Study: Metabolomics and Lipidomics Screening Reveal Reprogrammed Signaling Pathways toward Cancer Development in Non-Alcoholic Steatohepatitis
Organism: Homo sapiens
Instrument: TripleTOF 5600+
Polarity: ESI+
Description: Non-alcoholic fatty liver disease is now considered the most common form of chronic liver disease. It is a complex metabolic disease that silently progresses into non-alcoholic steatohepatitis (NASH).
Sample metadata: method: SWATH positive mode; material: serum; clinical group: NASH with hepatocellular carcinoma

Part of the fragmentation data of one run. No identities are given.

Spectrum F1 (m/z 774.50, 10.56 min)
Tall [> 30 %] | 757.349,758.216,770.383,763.305,760.226,771.383,753.297,752.475,768.879,769.353,759.225,753.497,414.302,765.451,767.206,766.139,768.481,760.364,765.350,761.300,762.411,752.814,752.325,761.407,766.489,756.382,769.490,767.325,765.069

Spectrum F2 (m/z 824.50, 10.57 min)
Tall [> 30 %] | 817.428,819.424,818.413,816.324,818.478,810.472,805.946
Medium [5–30 %] | 818.915,821.306,806.911,801.415,811.077,800.673,808.346,813.406,816.496,812.504,805.496,820.299,814.357,812.275,822.519,815.398,614.493,807.508,802.454,802.401,816.927,818.282,427.266,809.175,799.346,819.135,821.762

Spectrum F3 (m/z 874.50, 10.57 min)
Tall [> 30 %] | 861.434,862.449
Medium [5–30 %] | 862.122,863.454,860.333,861.150,855.373,860.729,856.553,860.937,866.760,858.342,860.528,871.383,866.012,867.515,851.342,852.926,869.531,864.280,856.024,872.468,859.518,852.087,857.341,866.541,865.331,849.068,868.514,869.314,859.445,856.928,838.498

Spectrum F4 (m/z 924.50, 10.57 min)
Tall [> 30 %] | 905.478,921.496,922.514,906.496
Medium [5–30 %] | 901.567,907.466,908.514,901.990,905.164,922.366,905.366,914.549,904.560,906.766,900.560,901.763,908.368,916.800,901.369,919.504,904.977,915.431,911.745,918.292,911.421,917.342,916.174

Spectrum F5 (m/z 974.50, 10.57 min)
Tall [> 30 %] | 965.533,966.532
Medium [5–30 %] | 967.549,964.529,958.560,966.940,959.111,972.563,954.116,967.333,951.556,961.421,964.124,954.803,959.538,957.568,964.331,967.144,958.949,953.815,968.529,959.407,957.834,953.090,970.338,953.470,972.336

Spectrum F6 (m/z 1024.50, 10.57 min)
Tall [> 30 %] | 1009.556,1011.569,1010.574,1007.522
Medium [5–30 %] | 1018.910,1001.362,1021.653,1019.389,1006.348,1020.133,1015.456,1013.489,1021.354,1016.231,1019.875,1011.103,1005.576,1015.506,1022.073,1001.846,992.374,1021.846,1020.377,1015.884,1018.454,1003.488,1009.934,1002.853,1014.187,1013.735,1010.859,1019.617

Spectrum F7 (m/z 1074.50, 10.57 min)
Tall [> 30 %] | 1054.552,1053.569,1055.050,1047.905,1055.439,1056.470,1055.545,1051.639,1059.088,1036.879,1057.347,1070.861,1052.615,1064.556,657.234,1069.583,1056.073,1048.414,1057.093,1055.864,1060.845,1068.895,1051.152,1057.484,1043.900,1072.472,1057.875,1062.908,1053.084,1058.530,1043.651

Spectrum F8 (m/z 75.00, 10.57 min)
Tall [> 30 %] | 59.049
Medium [5–30 %] | 69.043,61.028,53.001,60.047,53.037,60.081
Short [≤ 5 %] | 56.050,72.081,70.064,58.065,67.053,55.017,51.024,72.043,65.037,60.060,55.053

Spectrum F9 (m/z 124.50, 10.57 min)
Tall [> 30 %] | 118.085,58.065
Medium [5–30 %] | 73.063,59.049,65.038,59.071,77.037,72.079,121.027,107.073,122.094,70.064,119.088,109.080,55.053,116.067,93.059,91.054,114.091,120.079,109.016,106.065,103.053,83.053,67.054,110.072
Short [≤ 5 %] | 100.074,69.071,117.134,114.067,116.051,85.064,108.078,53.038,86.062,93.031

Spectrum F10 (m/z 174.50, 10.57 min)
Tall [> 30 %] | 162.114,149.023,163.125,171.151,135.046,163.040
Medium [5–30 %] | 135.103,77.040,59.050,157.095,73.065,121.102,133.065,93.070,55.054,107.083,160.101,158.097,151.114,130.084,109.104,84.960,105.070,171.102,143.119,117.062,152.060,128.071,72.045,120.082,103.050,156.083,150.031,155.043,153.073,70.067

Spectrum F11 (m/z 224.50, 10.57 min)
Tall [> 30 %] | 205.157,149.023,220.181,165.054,159.063,207.163,217.106,177.053,209.155
Medium [5–30 %] | 171.100,219.171,177.124,73.065,93.068,145.099,149.060,214.088,121.066,119.081,79.052,203.053,173.081,222.114,155.076,209.096,135.116,69.068,111.116,129.128,140.998,158.028,147.072,105.031,205.120,137.093,133.099

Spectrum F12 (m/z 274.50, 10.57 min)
Tall [> 30 %] | 149.024
Medium [5–30 %] | 150.027,227.051,205.086,241.055
Short [≤ 5 %] | 255.069,247.110,121.028,57.070,255.115,270.085,270.279,133.096,206.085,241.098,253.053,260.204,267.059,269.173,161.098,267.133,258.113,151.080,219.101,218.079,181.068,229.215,261.136,223.100,239.096,148.109,151.027,265.187,239.151,271.223,220.097

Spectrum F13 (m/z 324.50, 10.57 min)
Tall [> 30 %] | 301.113,310.201,283.099,315.135,284.081,302.087,285.085,255.111,282.080,215.122
Medium [5–30 %] | 311.199,241.100,251.130,305.088,216.101,231.115,229.048,190.089,287.142,85.027,233.130,317.112,287.063,201.045,304.141,174.090,291.131,303.086,300.094,241.054,309.223,192.086,188.071,221.139,311.136,162.093

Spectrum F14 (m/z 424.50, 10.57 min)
Tall [> 30 %] | 295.107,416.259,409.197,415.281,221.085,403.230,411.229,133.088,421.275,419.176,299.144,412.240,414.299,207.032,149.025,413.169,407.176,413.279,415.212,112.896,271.066,195.143,421.127,398.250,328.183,89.061,401.169,99.048,275.174,297.098,419.223,408.162,185.116,365.174,408.210,399.258

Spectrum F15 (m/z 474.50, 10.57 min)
Tall [> 30 %] | 445.123,341.019,429.090,221.085,447.127,446.120,147.064
Medium [5–30 %] | 369.122,342.017,133.085,453.203,462.268,281.050,430.093,459.271,431.096,467.208,442.276,89.061,465.170,295.103,463.166,207.031,462.153,269.191,287.204,463.279,343.018,447.240,370.118,460.155,324.988,283.173,458.255,282.046,448.117

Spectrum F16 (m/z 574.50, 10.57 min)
Tall [> 30 %] | 343.168,344.172
Medium [5–30 %] | 466.234,565.264,467.236,468.242,551.263,469.250,560.311,568.271,567.259,345.172,569.287,470.269,561.381
Short [≤ 5 %] | 541.253,563.233,564.356,553.262,570.305,557.158,571.297,561.483,559.466,552.267,133.086,559.335,331.226,545.317,557.352

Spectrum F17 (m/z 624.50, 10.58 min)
Tall [> 30 %] | 610.185,613.299,355.073,611.180,612.182,615.310,614.310,619.491
Medium [5–30 %] | 617.474,615.446,221.083,617.337,356.072,613.184,611.302,613.429,281.053,605.230,381.125,365.151,618.479,506.206,609.273,490.233,267.000,357.070,616.450,507.217,603.345,605.440,614.185,609.313,620.510,616.326,608.357,614.423

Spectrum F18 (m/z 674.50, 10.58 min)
Tall [> 30 %] | 480.279,462.273,659.333,651.295,429.086,651.256,662.383,669.309,653.276,655.278,651.372,341.020,657.366,652.270,667.318,666.352,430.089,671.365,481.283,333.146,670.257,664.304,671.197,672.371,665.271

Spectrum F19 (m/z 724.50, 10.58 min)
Tall [> 30 %] | 701.375,698.789,708.386,702.346,713.337,699.778,717.290,718.439,718.262,177.089,711.345,699.291,721.349,706.444,720.406,705.304,718.097,717.362,714.305,706.234,711.293,657.306,722.303,722.414,719.254,718.754,711.202,707.446,718.368,645.344,371.098
Medium [5–30 %] | 700.285

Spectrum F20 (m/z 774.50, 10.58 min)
Tall [> 30 %] | 757.359,760.248,752.454,766.128,765.446,771.398,758.230,764.097,752.313,755.310,769.403,759.231,756.393,772.386,758.370
Medium [5–30 %] | 771.291,756.263,759.355,767.293,766.281,414.304,753.318,762.679,760.996,752.801,761.412,762.464,755.365,768.486,759.189,768.868,761.249,760.695

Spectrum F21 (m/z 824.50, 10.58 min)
Tall [> 30 %] | 817.414,824.490,818.407
Medium [5–30 %] | 810.460,813.381,806.426,814.754,808.376,815.394,812.511,819.329,816.493,801.378,807.480,805.417,809.470,802.370,803.470,805.328,801.852,803.274,804.480,821.509,822.346,806.379,815.133,810.121,808.499,810.023,810.309,804.720

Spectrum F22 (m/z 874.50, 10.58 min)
Tall [> 30 %] | 861.451,862.443,856.531
Medium [5–30 %] | 863.476,860.334,870.236,855.413,863.370,860.905,860.537,860.429,857.561,850.519,869.543,860.733,872.322,857.328,857.125,864.946,865.312,863.139,864.152,861.321,867.292,865.532,856.133,853.372,856.397,859.373

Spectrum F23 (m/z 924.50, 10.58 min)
Tall [> 30 %] | 921.503,905.478,922.506,906.487,901.579
Medium [5–30 %] | 905.165,919.459,908.482,914.567,909.055,907.487,915.538,904.948,902.574,902.757,921.998,920.770,905.379,920.346,909.566,920.962,904.476,901.823,908.037,913.372,914.173,913.537,914.531,910.236,900.570,906.249,812.305

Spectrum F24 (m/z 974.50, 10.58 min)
Tall [> 30 %] | 965.528,966.539
Medium [5–30 %] | 971.357,964.345,964.118,967.534,956.351,968.533,967.331,966.939,965.384,959.607,958.725,963.917,968.888,964.540,963.350,427.267,967.150,956.121,957.766,972.632,972.542,971.938,951.587,971.523,955.139

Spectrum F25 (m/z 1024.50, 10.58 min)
Tall [> 30 %] | 1009.566,1010.556,1011.565
Medium [5–30 %] | 1015.429,1009.300,1013.608,1018.349,1006.507,1002.382,1017.122,1002.590,1015.225,1020.382,1012.555,1003.802,1018.168,1006.057,1020.640,997.538,1021.854,1008.112,1008.635,1003.608,1016.437,1019.878,1018.512,1013.520,1004.372,1016.139,1014.218,1008.021,1008.843,1016.252,1003.424

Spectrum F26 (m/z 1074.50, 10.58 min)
Tall [> 30 %] | 1054.558,1053.565,1067.572,1056.443,1055.051,1057.619,1055.519,1057.080,1065.322,1072.406,1053.323,1051.628,1056.866,1061.835,1057.422,1048.411,1066.570,1064.562,1071.212,1051.152,1066.390,1061.346,1054.813,1055.426,1063.303,1051.407,1053.854,1063.919,1070.040,1058.380
Medium [5–30 %] | 1068.474,1058.065,657.226,1058.572,1060.458

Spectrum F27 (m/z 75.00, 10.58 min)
Tall [> 30 %] | 59.050
Medium [5–30 %] | 69.045,61.033,60.081,53.002,56.051,60.045,53.038,55.054,58.862
Short [≤ 5 %] | 72.083,70.040,73.066,50.014,72.045,51.021,63.992,70.066,58.064

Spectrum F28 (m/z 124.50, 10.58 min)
Tall [> 30 %] | 118.085,58.063,59.049,73.063
Medium [5–30 %] | 72.079,121.027,70.063,65.037,93.060,122.095,119.087,59.071,114.089,105.070,108.079,114.063,69.067,120.077,84.043,109.094,109.009,89.059,77.038,55.053,86.096,91.052,107.071,66.045,116.071,111.080,97.063,110.014
Short [≤ 5 %] | 106.066,120.042,79.052,85.063

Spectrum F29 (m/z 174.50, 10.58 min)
Tall [> 30 %] | 162.113,149.023,163.042,161.097,135.042,171.147
Medium [5–30 %] | 91.054,73.064,133.065,156.102,157.086,130.068,72.045,105.068,165.104,170.100,107.048,116.067,120.081,135.096,84.961,103.047,55.054,163.122,143.081,59.049,115.056,77.039,107.084,149.112,117.058,151.116,84.080,109.062,158.096,70.063

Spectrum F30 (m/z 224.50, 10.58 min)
Tall [> 30 %] | 205.161,149.025,220.181,159.066
Medium [5–30 %] | 73.065,217.108,91.054,219.175,206.162,161.096,173.081,77.039,171.101,93.070,129.071,207.168,218.201,133.095,145.103,165.057,214.090,177.055,205.099,116.063,128.064,131.081,156.101,147.078,155.077,222.113,221.182,59.050,81.070,187.132,216.157,121.065

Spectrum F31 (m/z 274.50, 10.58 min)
Tall [> 30 %] | 149.022
Medium [5–30 %] | 150.027,227.049,241.050,205.085
Short [≤ 5 %] | 255.064,121.027,270.280,247.108,269.065,270.074,57.069,255.161,243.057,258.110,272.078,201.047,271.090,226.041,257.150,161.094,218.081,251.198,267.121,239.145,133.085,256.073,253.051,242.064,251.052,264.141,146.082,257.076,267.064,119.084,223.098

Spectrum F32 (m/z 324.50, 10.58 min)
Tall [> 30 %] | 310.203,283.093,301.121,284.081,255.113,302.092,285.084
Medium [5–30 %] | 85.028,315.133,241.099,215.121,282.081,311.208,174.090,229.052,231.113,245.078,190.088,227.054,212.099,201.048,112.896,243.117,305.090,287.143,247.108,227.120,198.086,305.152,316.138,226.084,147.072,163.093,165.066,216.106,317.117

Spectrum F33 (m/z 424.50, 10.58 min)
Tall [> 30 %] | 409.184,415.257,207.036,412.240,133.086,112.896,410.188,239.144,407.182,421.175,399.231,417.175,299.140,221.091,418.276,411.221,405.211,149.025,271.069,221.145,295.107,402.211,413.263,296.108,185.121,420.766,251.166,341.016,297.105,419.187,414.296,397.278,386.164,114.894,223.083,281.059

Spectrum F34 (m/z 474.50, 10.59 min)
Tall [> 30 %] | 445.117,341.015,429.092,147.065,446.123,459.287
Medium [5–30 %] | 342.014,133.087,281.047,221.084,207.031,447.121,462.157,370.123,89.059,463.273,464.296,343.022,453.216,369.124,73.045,459.183,223.071,177.109,441.303,295.105,461.158,451.205,443.146,112.897,430.098,149.035,467.247,371.119,431.090,324.982

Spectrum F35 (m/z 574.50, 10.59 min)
Tall [> 30 %] | 343.164,344.169
Medium [5–30 %] | 467.243,466.233,345.173,470.255,468.248,469.249,559.256,565.255,569.275,567.264
Short [≤ 5 %] | 133.084,566.264,564.352,568.278,561.207,560.307,541.239,559.465,464.222,201.110,571.245,177.115,239.162,564.453,563.218,551.245,347.229,331.226,553.250,552.232,112.893

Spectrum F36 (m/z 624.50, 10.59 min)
Tall [> 30 %] | 613.306,610.184,617.471,619.488,355.068,615.312,612.183,611.190,615.450,614.308,609.285
Medium [5–30 %] | 620.490,381.121,613.432,356.072,221.085,618.472,616.316,613.195,608.361,281.054,611.265,507.213,133.084,616.452,365.148,614.432,603.277,266.997,357.070,506.201,605.279,600.442,603.370,606.267

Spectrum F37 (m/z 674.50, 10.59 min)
Tall [> 30 %] | 653.281,651.268,657.345,655.300,429.088,658.355,667.239,672.379,656.329,480.275,657.232,652.403,671.316,661.335,462.267,664.412,177.093,341.022,662.393,666.408,611.244,665.372,669.463,342.008
Medium [5–30 %] | 431.099,666.322,463.273

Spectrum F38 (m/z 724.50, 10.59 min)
Tall [> 30 %] | 721.336,717.373,713.360,698.795,711.335,707.427,708.381,703.245,716.360,701.301,177.089,705.258,700.265,715.342,699.780,714.335,699.277,707.256,718.375,712.286,715.424,709.342,713.315,708.441,645.336,701.401,722.368,654.761,324.149

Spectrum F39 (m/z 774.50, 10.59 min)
Tall [> 30 %] | 757.372,759.213,760.209,752.304,761.364,758.223,768.469,751.440,766.326,769.335,756.350,755.370,415.297,752.455,765.395,764.385,769.393,759.358,758.387,771.394,767.295,766.497,768.353,761.207,754.247,763.256,762.278,752.829

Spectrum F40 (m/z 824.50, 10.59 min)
Tall [> 30 %] | 817.426,801.411,821.100,810.330,818.423,819.411,804.112,822.403,805.426
Medium [5–30 %] | 808.344,811.362,802.404,820.445,809.355,807.471,816.108,815.906,821.326,812.508,822.514,816.501,809.479,804.376,810.512,813.366,812.303,765.404,803.595,793.865,820.361,812.917
